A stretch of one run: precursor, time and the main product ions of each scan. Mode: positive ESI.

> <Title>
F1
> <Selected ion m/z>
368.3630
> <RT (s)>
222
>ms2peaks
59.0628  1.000
368.3614  0.330
307.9815  0.158
149.0216  0.087
351.2271  0.068
221.0805  0.032
333.2014  0.031
266.9890  0.025
261.1478  0.025
310.0491  0.024
351.3263  0.021
161.8486  0.020
333.2795  0.019
333.2313  0.017
173.0805  0.016
101.0592  0.015
247.9575  0.014
285.9040  0.013
325.9877  0.011
205.8768  0.011
END

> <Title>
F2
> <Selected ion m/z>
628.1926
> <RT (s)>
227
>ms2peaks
371.0999  1.000
355.0699  0.817
628.1929  0.758
445.1222  0.308
223.0622  0.234
429.0897  0.228
281.0485  0.220
266.9983  0.211
341.0166  0.168
297.0852  0.102
593.1559  0.093
611.1680  0.060
207.0304  0.059
505.8578  0.043
534.8954  0.039
565.8765  0.035
299.0574  0.029
389.1037  0.029
383.2500  0.029
507.9019  0.029
268.9769  0.028
439.3343  0.027
73.0480  0.026
285.0104  0.025
503.8907  0.021
225.0395  0.021
566.8387  0.020
463.9494  0.018
445.9490  0.018
433.9044  0.018
424.8185  0.017
177.1120  0.017
355.9463  0.016
348.8725  0.016
147.0670  0.015
324.9786  0.015
END

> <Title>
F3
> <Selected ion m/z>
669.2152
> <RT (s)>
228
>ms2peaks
669.2163  1.000
59.0621  0.206
458.8618  0.130
548.9630  0.120
544.8585  0.116
564.9452  0.109
608.9352  0.094
562.9745  0.090
500.8950  0.089
544.9249  0.089
195.0334  0.088
607.0960  0.075
460.8535  0.074
565.0375  0.072
565.3025  0.072
606.9795  0.070
546.8336  0.062
546.9630  0.062
474.9459  0.058
608.9665  0.056
442.7895  0.056
502.8969  0.051
486.8872  0.050
624.8419  0.048
502.9277  0.047
442.8518  0.040
438.9254  0.040
633.1420  0.038
390.9752  0.038
610.8730  0.038
606.8700  0.038
588.7938  0.037
586.9358  0.037
564.9036  0.036
520.8249  0.035
520.8571  0.035
END

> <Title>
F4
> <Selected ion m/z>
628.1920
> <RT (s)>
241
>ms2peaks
371.1007  1.000
355.0692  0.897
628.1931  0.601
445.1186  0.257
223.0628  0.236
281.0504  0.176
341.0173  0.163
266.9980  0.153
429.0875  0.146
297.0817  0.076
593.1584  0.070
611.1663  0.045
207.0323  0.043
285.0099  0.036
241.0730  0.035
359.0291  0.023
73.0484  0.023
299.0614  0.021
389.1118  0.020
225.0412  0.019
268.9785  0.016
149.0436  0.011
END

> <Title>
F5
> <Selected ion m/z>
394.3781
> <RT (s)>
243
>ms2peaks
59.0629  1.000
394.3774  0.500
195.1220  0.194
377.3286  0.137
293.0034  0.087
232.9816  0.072
133.0858  0.035
311.0154  0.031
229.9299  0.027
89.0611  0.026
149.0231  0.022
250.9918  0.020
271.9742  0.018
289.9807  0.012
150.0276  0.012
END

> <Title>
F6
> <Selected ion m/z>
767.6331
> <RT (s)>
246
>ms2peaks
483.3515  1.000
767.6324  0.700
750.6105  0.385
175.1321  0.092
233.1736  0.081
291.2156  0.048
117.0923  0.031
59.0500  0.020
425.3218  0.013
645.8575  0.010
END

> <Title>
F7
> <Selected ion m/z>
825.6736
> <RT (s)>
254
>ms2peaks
541.3926  1.000
825.6743  0.848
808.6483  0.356
175.1322  0.088
233.1737  0.073
291.2166  0.047
117.0923  0.043
349.2583  0.030
59.0510  0.013
END

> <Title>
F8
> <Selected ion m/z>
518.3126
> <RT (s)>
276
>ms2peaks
518.3115  1.000
360.3218  0.768
180.9795  0.179
458.2998  0.107
483.3600  0.026
338.3304  0.021
198.9878  0.018
181.0226  0.014
400.2458  0.013
476.2976  0.009
400.2707  0.009
338.1263  0.008
END

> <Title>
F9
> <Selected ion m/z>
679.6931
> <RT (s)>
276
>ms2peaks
679.6849  1.000
340.3466  0.904
339.3442  0.745
341.3514  0.635
341.0966  0.244
342.3559  0.188
304.3022  0.152
322.3179  0.116
342.1034  0.093
338.3461  0.089
367.2753  0.087
342.0897  0.077
342.2560  0.074
323.3217  0.072
623.3832  0.071
121.1055  0.068
306.3083  0.060
617.2706  0.042
341.1290  0.042
239.0269  0.035
305.3123  0.033
324.3213  0.031
620.3407  0.028
617.2864  0.028
236.2346  0.026
109.1024  0.024
171.1605  0.022
338.3292  0.021
110.0994  0.018
71.0858  0.016
623.4185  0.014
126.0995  0.013
322.3393  0.010
END

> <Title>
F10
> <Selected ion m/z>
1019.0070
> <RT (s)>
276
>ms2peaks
344.3492  1.000
681.6812  0.731
1019.0106  0.139
343.3491  0.039
680.6818  0.022
682.1449  0.013
343.2476  0.012
630.9751  0.012
825.0214  0.011
END

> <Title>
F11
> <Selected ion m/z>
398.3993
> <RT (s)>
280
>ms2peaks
338.3404  1.000
59.0627  0.719
398.3971  0.453
339.3419  0.206
60.0653  0.200
381.3763  0.148
321.3170  0.105
337.9514  0.092
257.9663  0.064
303.3075  0.063
217.9531  0.048
338.9590  0.044
381.2293  0.040
278.0253  0.040
256.9651  0.039
149.0228  0.029
381.3307  0.027
216.9516  0.025
217.0166  0.025
121.0993  0.025
234.9588  0.021
97.0979  0.020
135.1189  0.020
57.0745  0.016
214.9538  0.015
111.1173  0.015
381.1921  0.013
149.1306  0.013
83.0851  0.011
109.1014  0.011
END

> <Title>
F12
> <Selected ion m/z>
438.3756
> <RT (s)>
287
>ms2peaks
438.3790  1.000
239.1471  0.890
421.3522  0.503
133.0860  0.270
89.0603  0.128
227.2020  0.096
195.0346  0.079
317.9897  0.076
256.9669  0.075
403.2544  0.071
341.2586  0.062
290.0253  0.050
149.0241  0.043
378.2941  0.041
151.0940  0.036
292.9200  0.036
421.2025  0.034
378.0193  0.032
367.3287  0.032
177.1149  0.032
275.9909  0.028
247.9745  0.026
421.2589  0.026
421.2929  0.026
125.0974  0.026
385.2995  0.025
257.9651  0.022
257.9844  0.020
143.1064  0.020
135.1124  0.019
421.3834  0.017
385.3203  0.016
195.1196  0.016
221.1312  0.016
150.0283  0.015
59.0678  0.014
END

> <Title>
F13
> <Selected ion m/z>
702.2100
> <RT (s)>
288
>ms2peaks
702.2139  1.000
371.0999  0.536
355.0693  0.473
429.0888  0.419
445.1186  0.387
341.0182  0.210
667.1797  0.149
281.0510  0.128
223.0627  0.119
297.0824  0.116
266.9992  0.097
685.1776  0.047
651.1443  0.036
315.0927  0.032
285.0060  0.026
359.0357  0.025
221.0847  0.025
207.0341  0.023
389.1062  0.020
519.1423  0.019
415.0355  0.017
73.0475  0.016
463.1370  0.014
700.0175  0.013
400.9896  0.013
149.0446  0.012
299.0680  0.011
167.0548  0.011
359.0101  0.010
463.1084  0.009
268.9745  0.008
685.4843  0.008
685.2183  0.008
641.9537  0.008
613.9072  0.008
339.0474  0.008
END

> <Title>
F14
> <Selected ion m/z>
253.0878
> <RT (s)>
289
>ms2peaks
195.0351  1.000
116.9681  0.785
59.0627  0.443
253.0892  0.121
134.9783  0.070
88.9367  0.034
152.9891  0.030
114.9532  0.026
END

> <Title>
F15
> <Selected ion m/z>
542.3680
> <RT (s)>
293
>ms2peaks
507.3371  1.000
542.3731  0.986
225.0052  0.372
525.3442  0.214
253.0406  0.156
495.3004  0.137
375.9470  0.124
235.0294  0.115
243.0177  0.114
240.9975  0.110
525.3716  0.104
525.4093  0.104
271.0466  0.090
507.4462  0.082
196.9734  0.077
477.2732  0.075
259.0084  0.066
206.9923  0.059
133.0839  0.058
421.9391  0.056
524.3478  0.052
222.9878  0.051
178.9622  0.046
329.2155  0.041
101.0580  0.041
421.9957  0.037
89.0635  0.032
377.8983  0.031
489.3148  0.030
482.1400  0.030
481.9107  0.030
410.2828  0.028
394.0101  0.027
214.9863  0.027
375.8745  0.026
209.0081  0.026
END

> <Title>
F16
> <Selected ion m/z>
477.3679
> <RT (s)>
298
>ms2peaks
477.3684  1.000
59.0629  0.804
195.0355  0.073
314.9906  0.063
460.2720  0.063
416.9821  0.045
373.0409  0.044
416.9181  0.043
442.3259  0.041
370.9621  0.033
374.9385  0.025
460.2462  0.021
460.3068  0.021
252.9030  0.021
417.2931  0.020
116.9657  0.019
374.9091  0.019
372.9469  0.019
338.9517  0.018
334.9751  0.018
326.9652  0.018
133.0871  0.015
234.9041  0.015
196.0368  0.014
432.9756  0.014
416.9458  0.013
417.0092  0.013
375.0389  0.013
345.0970  0.012
334.9247  0.012
59.0854  0.011
60.0551  0.010
234.8944  0.010
214.9545  0.010
END

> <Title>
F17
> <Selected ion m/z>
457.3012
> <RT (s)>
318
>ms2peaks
396.9865  1.000
314.9873  0.714
457.3020  0.578
256.9649  0.266
292.9994  0.181
232.9820  0.166
59.0629  0.147
250.9966  0.146
396.9412  0.114
399.2449  0.106
352.9654  0.099
239.0004  0.091
423.2373  0.091
311.0107  0.088
440.2638  0.086
374.9393  0.085
396.9129  0.082
338.9547  0.081
276.9432  0.078
336.9603  0.078
198.9904  0.070
216.9527  0.069
260.9407  0.066
195.0333  0.066
412.9993  0.060
374.9836  0.057
234.8975  0.054
414.9031  0.048
397.0547  0.047
374.9311  0.045
374.9659  0.045
353.0582  0.044
350.9214  0.044
180.9799  0.043
336.9249  0.043
332.9969  0.043
END

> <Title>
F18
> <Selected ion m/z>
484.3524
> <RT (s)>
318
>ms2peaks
411.2662  1.000
355.2055  0.302
231.0775  0.140
175.0152  0.100
467.3304  0.047
424.0298  0.020
287.1389  0.016
299.1360  0.015
185.1588  0.012
69.0709  0.012
216.9438  0.010
END

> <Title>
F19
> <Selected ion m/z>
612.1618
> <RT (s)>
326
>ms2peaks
612.1653  1.000
355.0676  0.829
281.0500  0.645
297.0816  0.448
223.0635  0.293
299.0618  0.226
595.1295  0.193
373.0841  0.114
207.0302  0.097
457.0077  0.076
487.0554  0.068
357.0697  0.062
371.1023  0.050
225.0423  0.049
551.8303  0.045
265.0229  0.043
266.9986  0.041
505.8958  0.033
489.9323  0.032
595.4655  0.028
356.0605  0.027
475.0095  0.025
577.1906  0.023
551.9380  0.023
549.9736  0.023
268.9759  0.022
489.8948  0.021
487.0374  0.021
400.9980  0.019
594.1340  0.019
567.8434  0.018
567.9712  0.018
549.8314  0.018
549.8668  0.018
550.0034  0.018
505.9617  0.017
END

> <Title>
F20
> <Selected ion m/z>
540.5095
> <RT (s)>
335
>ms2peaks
540.5057  1.000
59.0628  0.372
327.1986  0.178
523.4185  0.130
133.0847  0.051
264.2710  0.041
464.4402  0.036
89.0609  0.035
195.0359  0.032
523.1241  0.031
283.1757  0.027
505.4549  0.026
482.4505  0.024
523.3573  0.024
327.2203  0.021
283.0516  0.020
177.1158  0.018
523.4655  0.018
223.0627  0.015
504.0617  0.012
285.0383  0.011
438.9279  0.011
376.8750  0.010
505.3600  0.009
282.0440  0.009
281.0511  0.009
487.3754  0.009
481.3064  0.008
419.0159  0.008
225.0033  0.008
372.9604  0.007
271.1222  0.006
147.0669  0.006
239.1547  0.006
523.1349  0.006
498.2925  0.006
END

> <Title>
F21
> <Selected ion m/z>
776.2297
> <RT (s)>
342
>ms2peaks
776.2288  1.000
371.0998  0.388
355.0686  0.352
445.1184  0.195
429.0872  0.169
741.1912  0.161
503.1041  0.135
341.0168  0.117
281.0499  0.115
297.0819  0.057
223.0615  0.051
519.1375  0.047
266.9976  0.038
389.1113  0.025
299.0602  0.020
359.0280  0.019
415.0337  0.015
725.1562  0.015
221.0805  0.012
717.5998  0.008
285.0039  0.008
END

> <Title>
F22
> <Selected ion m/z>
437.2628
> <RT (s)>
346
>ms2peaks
256.9638  1.000
274.9732  0.254
437.2599  0.216
316.9868  0.199
59.0625  0.165
316.8986  0.163
377.0065  0.104
195.0368  0.103
377.0551  0.094
298.8889  0.093
376.9555  0.089
377.2023  0.084
420.3168  0.077
256.9059  0.069
334.9969  0.069
317.0229  0.060
149.0212  0.057
385.3081  0.053
314.9839  0.048
214.9505  0.039
332.9568  0.039
393.0312  0.021
323.1211  0.019
292.9869  0.018
239.0025  0.017
END

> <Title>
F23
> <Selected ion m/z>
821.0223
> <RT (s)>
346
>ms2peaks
626.9889  1.000
821.0149  0.219
584.9460  0.091
450.9893  0.059
353.0420  0.035
540.8901  0.032
705.4958  0.024
450.9735  0.024
654.8996  0.017
636.8909  0.017
540.9040  0.016
432.9650  0.014
348.8681  0.013
540.8466  0.011
END

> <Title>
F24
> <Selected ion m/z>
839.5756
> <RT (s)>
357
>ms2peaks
579.5325  1.000
839.5726  0.148
822.5457  0.112
END

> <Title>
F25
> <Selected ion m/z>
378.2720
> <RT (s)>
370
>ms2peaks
378.2719  1.000
369.2684  0.434
162.9469  0.227
264.2690  0.137
257.9698  0.106
256.9656  0.105
184.0712  0.069
276.9663  0.062
180.9592  0.059
317.9657  0.055
222.0195  0.050
317.9876  0.045
136.9328  0.039
274.9702  0.036
240.0334  0.035
118.9212  0.033
286.9610  0.032
275.9773  0.029
339.7320  0.027
81.0677  0.026
184.1405  0.026
98.9775  0.024
308.2269  0.023
93.0709  0.023
278.2849  0.023
216.9543  0.021
71.0769  0.021
276.9395  0.021
121.1004  0.019
259.1598  0.019
125.1051  0.018
318.0120  0.018
174.8489  0.018
86.0975  0.018
343.0970  0.015
316.9784  0.015
END

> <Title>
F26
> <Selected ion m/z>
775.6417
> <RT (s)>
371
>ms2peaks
717.5861  1.000
184.0731  0.271
775.6401  0.136
699.5739  0.015
715.2864  0.012
END

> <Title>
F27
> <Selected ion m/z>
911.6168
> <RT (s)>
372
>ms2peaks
717.5868  1.000
911.6142  0.224
184.0729  0.171
END

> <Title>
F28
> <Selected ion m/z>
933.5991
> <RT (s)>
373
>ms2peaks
739.5679  1.000
933.5978  0.155
680.4958  0.126
556.5034  0.030
913.5069  0.013
END

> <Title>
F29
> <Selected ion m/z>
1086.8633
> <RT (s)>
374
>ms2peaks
717.5870  1.000
739.5671  0.787
1086.8652  0.579
740.5813  0.121
184.0713  0.114
556.4994  0.072
680.4846  0.057
680.5156  0.057
718.6008  0.054
892.9706  0.049
728.6219  0.044
755.5482  0.025
1026.8507  0.023
983.4102  0.023
104.1092  0.019
718.5596  0.016
END

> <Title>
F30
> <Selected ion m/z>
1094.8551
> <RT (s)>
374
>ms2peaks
1094.8533  1.000
900.9408  0.203
706.9203  0.171
736.5690  0.035
1034.4788  0.025
879.5190  0.019
739.5764  0.019
1091.2916  0.017
740.5815  0.017
739.5965  0.013
707.0253  0.008
1091.3347  0.008
1074.7108  0.008
990.5331  0.007
556.5071  0.007
680.4748  0.007
104.1108  0.007
1076.9629  0.005
1076.9954  0.005
1075.0833  0.005
1074.3708  0.005
END

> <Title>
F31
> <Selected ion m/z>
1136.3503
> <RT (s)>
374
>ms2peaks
1136.3411  1.000
739.5717  0.751
740.5785  0.398
1106.3313  0.134
680.5007  0.118
1116.3698  0.044
1116.2141  0.044
741.5679  0.043
972.5410  0.041
1105.4872  0.033
1045.4410  0.032
104.1055  0.026
1105.8320  0.022
1105.0953  0.022
1095.0641  0.022
1076.4164  0.022
1076.5229  0.022
1076.4697  0.011
1016.3864  0.010
718.5823  0.009
END

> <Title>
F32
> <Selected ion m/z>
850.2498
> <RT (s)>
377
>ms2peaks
850.2466  1.000
355.0693  0.341
371.1008  0.267
445.1187  0.158
429.0876  0.142
815.2117  0.123
341.0171  0.076
281.0506  0.071
503.1052  0.050
297.0825  0.032
519.1354  0.028
266.9980  0.027
223.0633  0.026
577.1252  0.024
415.0325  0.016
299.0601  0.014
359.0286  0.013
389.1087  0.010
221.0856  0.009
799.1735  0.008
463.1295  0.007
593.1523  0.006
207.0316  0.006
149.0443  0.006
285.0071  0.006
END

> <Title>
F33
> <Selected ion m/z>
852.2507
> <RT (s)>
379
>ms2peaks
852.2470  1.000
371.1011  0.137
355.0702  0.115
817.2034  0.114
357.0661  0.109
373.0981  0.085
356.0712  0.078
447.1170  0.070
445.1227  0.063
431.0814  0.060
429.0881  0.050
372.0985  0.050
446.1249  0.040
341.0193  0.038
430.0870  0.035
281.0513  0.034
505.1074  0.032
817.2357  0.030
343.0139  0.022
283.0466  0.021
792.5132  0.018
297.0841  0.017
223.0629  0.013
299.0750  0.013
595.1700  0.013
285.0117  0.011
225.0640  0.010
267.0027  0.009
342.0135  0.009
504.1089  0.009
579.1532  0.008
343.0302  0.008
519.1283  0.008
268.0049  0.008
221.0832  0.008
521.1432  0.007
END

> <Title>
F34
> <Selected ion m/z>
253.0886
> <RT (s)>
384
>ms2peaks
195.0357  1.000
116.9678  0.746
59.0628  0.401
253.0872  0.124
134.9779  0.064
114.9519  0.026
152.9881  0.026
88.9368  0.024
END

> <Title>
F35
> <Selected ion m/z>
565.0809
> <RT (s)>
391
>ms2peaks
371.0541  1.000
195.0355  0.209
329.0074  0.138
565.0825  0.098
310.9937  0.054
268.9497  0.040
353.0481  0.021
116.9688  0.019
460.9827  0.019
252.9483  0.016
118.9814  0.011
END

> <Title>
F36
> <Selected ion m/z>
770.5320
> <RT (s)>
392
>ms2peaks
581.5387  1.000
580.5359  0.206
579.5323  0.152
753.5497  0.095
END

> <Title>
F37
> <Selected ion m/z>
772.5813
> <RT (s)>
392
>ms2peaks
583.5460  1.000
581.5371  0.999
582.5421  0.528
755.5681  0.197
580.5401  0.139
579.5332  0.097
755.5419  0.053
580.5204  0.051
330.3050  0.049
191.9940  0.021
551.4909  0.018
END

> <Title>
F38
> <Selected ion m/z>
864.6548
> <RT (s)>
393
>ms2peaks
806.6002  1.000
804.4749  0.864
579.5333  0.310
717.4568  0.217
864.6618  0.184
786.4659  0.157
716.4595  0.138
802.5107  0.116
532.2265  0.060
533.2488  0.056
59.0620  0.050
327.2936  0.037
534.2281  0.035
447.2046  0.032
464.2095  0.024
445.2057  0.024
552.2435  0.018
478.1741  0.016
446.1964  0.016
404.1500  0.015
847.4281  0.011
END

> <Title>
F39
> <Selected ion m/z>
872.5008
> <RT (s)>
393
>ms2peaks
872.5022  1.000
812.4758  0.170
579.5292  0.108
485.1896  0.057
580.5453  0.055
486.1936  0.041
641.4467  0.036
738.4534  0.029
274.9591  0.026
812.5127  0.025
560.2252  0.025
619.5051  0.018
811.4628  0.015
739.4365  0.014
559.2519  0.013
528.2218  0.012
527.2029  0.012
486.2131  0.010
812.4219  0.010
738.4256  0.010
END

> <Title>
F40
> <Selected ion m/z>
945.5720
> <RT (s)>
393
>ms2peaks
945.5723  1.000
195.0355  0.462
825.4850  0.140
885.5034  0.122
825.4490  0.083
903.4893  0.069
579.5273  0.057
885.4546  0.047
554.2339  0.032
116.9643  0.026
824.4739  0.025
883.5040  0.021
554.2081  0.021
552.4060  0.017
693.3204  0.014
928.6116  0.011
858.4020  0.010
843.4989  0.010
914.4672  0.005
915.4533  0.005
902.4376  0.005
END

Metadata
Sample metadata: method: positive ion mode; run type: standard; material: lipid standards
Project: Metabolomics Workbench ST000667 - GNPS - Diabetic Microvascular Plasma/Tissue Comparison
